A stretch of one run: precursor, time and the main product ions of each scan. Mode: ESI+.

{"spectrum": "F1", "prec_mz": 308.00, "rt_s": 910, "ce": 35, "Mz": [174.89,201.90,207.95,209.01,243.98,244.99,265.88,266.85,279.91,280.87], "I": [12,34,10,12,99,23,58,8,100,10]}

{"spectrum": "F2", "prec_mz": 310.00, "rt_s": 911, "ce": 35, "Mz": [201.99,203.94,244.00,245.03,246.00,246.83,247.00,267.83,281.95,282.89], "I": [22,17,32,27,68,16,17,62,100,12]}

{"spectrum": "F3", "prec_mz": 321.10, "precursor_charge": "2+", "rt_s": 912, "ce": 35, "Mz": [129.94,256.54,289.50,312.10,312.50,383.00,383.98,384.17,512.05,552.09], "I": [62,100,20,14,39,59,11,10,46,10]}

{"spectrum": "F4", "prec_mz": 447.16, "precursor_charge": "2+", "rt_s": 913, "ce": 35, "Mz": [320.97,321.51,321.98], "I": [100,18,3]}

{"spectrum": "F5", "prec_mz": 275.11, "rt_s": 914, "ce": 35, "Mz": [153.12,185.00,210.87,229.05,229.45,234.85,235.97,247.91,256.86,268.01], "I": [42,90,47,45,46,53,39,39,100,74]}

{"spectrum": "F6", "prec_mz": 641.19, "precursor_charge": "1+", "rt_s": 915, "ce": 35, "Mz": [383.08,384.04,494.13,512.06,513.11,552.00,623.06,624.10], "I": [100,15,6,98,16,3,15,4]}

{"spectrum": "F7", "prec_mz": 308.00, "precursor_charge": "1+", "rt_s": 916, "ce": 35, "Mz": [174.90,201.91,207.92,208.99,243.97,245.00,265.87,266.81,279.90,280.92], "I": [14,31,10,9,87,28,66,6,100,11]}

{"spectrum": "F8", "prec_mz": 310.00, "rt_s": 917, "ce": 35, "Mz": [201.82,203.92,208.86,243.91,244.95,245.99,247.00,267.83,280.95,281.83], "I": [12,26,12,26,23,61,16,65,15,100]}

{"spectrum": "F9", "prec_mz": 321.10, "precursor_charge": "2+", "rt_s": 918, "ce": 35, "Mz": [129.94,247.54,256.49,256.96,257.55,289.50,311.97,312.53,383.00,512.04], "I": [72,13,100,15,15,20,16,35,72,43]}

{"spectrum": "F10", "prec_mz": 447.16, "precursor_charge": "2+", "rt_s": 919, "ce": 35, "Mz": [321.04,322.05], "I": [100,3]}

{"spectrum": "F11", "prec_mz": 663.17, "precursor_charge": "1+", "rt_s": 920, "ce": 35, "Mz": [376.00,405.09,406.09,516.09,517.10,534.04,535.05,645.08,646.03], "I": [4,32,5,5,2,100,19,13,5]}

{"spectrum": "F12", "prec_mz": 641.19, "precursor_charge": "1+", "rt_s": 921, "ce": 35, "Mz": [383.05,384.00,423.05,494.07,512.06,513.05,552.01,623.14,624.09], "I": [97,15,3,4,100,17,2,17,6]}

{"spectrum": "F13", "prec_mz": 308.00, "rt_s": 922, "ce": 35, "Mz": [174.83,174.99,201.87,208.00,209.05,243.92,244.98,265.82,279.92,280.97], "I": [12,12,30,11,14,90,26,61,100,11]}

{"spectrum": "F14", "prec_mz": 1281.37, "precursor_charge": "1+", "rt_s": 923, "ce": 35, "Mz": [383.00,512.01,623.07,641.05,642.01], "I": [15,21,4,100,5]}

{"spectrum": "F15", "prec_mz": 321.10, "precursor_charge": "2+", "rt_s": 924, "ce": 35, "Mz": [129.91,256.50,257.04,257.44,289.43,312.09,312.51,383.02,384.05,511.96], "I": [74,100,30,14,26,15,58,76,18,39]}

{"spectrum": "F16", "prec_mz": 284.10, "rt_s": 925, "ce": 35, "Mz": [151.92,152.98], "I": [100,4]}

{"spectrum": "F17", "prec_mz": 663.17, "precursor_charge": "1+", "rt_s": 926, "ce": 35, "Mz": [375.99,405.08,406.05,516.00,534.01,535.00,645.08,646.07], "I": [4,32,7,5,100,19,11,3]}

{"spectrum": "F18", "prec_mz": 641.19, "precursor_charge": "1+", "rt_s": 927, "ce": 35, "Mz": [383.00,383.97,422.97,494.10,512.04,513.05,552.07,623.12,624.10], "I": [100,16,4,5,95,15,4,15,6]}

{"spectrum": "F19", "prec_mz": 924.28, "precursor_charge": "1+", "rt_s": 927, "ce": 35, "Mz": [383.02,512.01,641.06], "I": [5,11,100]}

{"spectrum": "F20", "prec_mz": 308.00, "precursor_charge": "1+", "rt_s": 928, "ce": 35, "Mz": [174.96,201.87,207.96,209.04,243.87,244.97,265.84,266.82,279.93,280.92], "I": [16,36,7,14,83,27,57,7,100,13]}

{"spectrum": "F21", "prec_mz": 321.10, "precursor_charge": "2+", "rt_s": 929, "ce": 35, "Mz": [129.96,256.49,256.98,289.51,312.04,312.54,312.91,383.02,385.05,512.04], "I": [69,100,13,14,20,42,14,67,11,42]}

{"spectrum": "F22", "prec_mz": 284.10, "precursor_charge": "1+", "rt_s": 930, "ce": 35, "Mz": [152.00,152.98], "I": [100,4]}

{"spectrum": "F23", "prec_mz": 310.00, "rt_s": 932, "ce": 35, "Mz": [201.94,203.90,243.97,244.99,245.99,246.87,267.83,280.88,281.91,282.93], "I": [16,25,27,20,69,19,61,14,100,13]}

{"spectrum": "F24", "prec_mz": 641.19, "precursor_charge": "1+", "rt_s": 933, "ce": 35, "Mz": [383.04,384.07,423.03,494.03,512.03,513.02,623.10,624.06], "I": [98,15,4,4,100,15,18,4]}

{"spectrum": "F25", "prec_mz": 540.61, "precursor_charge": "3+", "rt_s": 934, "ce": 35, "Mz": [491.09,491.36,509.46,509.67,525.40,525.83,736.39,736.80,737.31,737.73], "I": [17,19,14,16,9,8,100,70,35,10]}

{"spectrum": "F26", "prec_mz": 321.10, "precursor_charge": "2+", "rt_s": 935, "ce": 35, "Mz": [129.91,256.50,256.95,257.52,289.54,312.07,312.51,382.96,512.06,513.01], "I": [75,100,26,15,13,21,52,75,46,14]}

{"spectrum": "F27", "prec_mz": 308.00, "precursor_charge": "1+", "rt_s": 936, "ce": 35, "Mz": [174.89,201.91,207.98,208.84,209.02,243.95,245.00,265.86,279.92,280.91], "I": [12,35,9,9,9,97,27,68,100,14]}

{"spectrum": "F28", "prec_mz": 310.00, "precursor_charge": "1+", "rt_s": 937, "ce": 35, "Mz": [201.91,203.86,243.99,245.00,245.91,246.91,267.83,280.83,281.02,281.91], "I": [18,27,41,23,74,17,81,10,10,100]}

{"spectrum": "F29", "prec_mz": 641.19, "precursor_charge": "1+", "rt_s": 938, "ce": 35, "Mz": [383.01,384.06,422.94,494.00,494.30,511.96,513.05,552.04,623.13,624.18], "I": [100,15,3,4,3,94,20,2,15,4]}

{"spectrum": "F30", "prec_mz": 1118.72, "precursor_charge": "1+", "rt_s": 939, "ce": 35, "Mz": [1018.95,1032.75,1070.82,1072.82,1082.14,1099.35,1100.50,1101.32,1101.53,1101.72], "I": [55,56,52,42,43,37,54,100,86,57]}

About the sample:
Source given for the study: Lotus japonicus
Mass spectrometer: LTQ-FT (Thermo Fisher Scientific)
Sample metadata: organism: Lotus japonicus; tissue: leaf; ecotype: B-129
Title: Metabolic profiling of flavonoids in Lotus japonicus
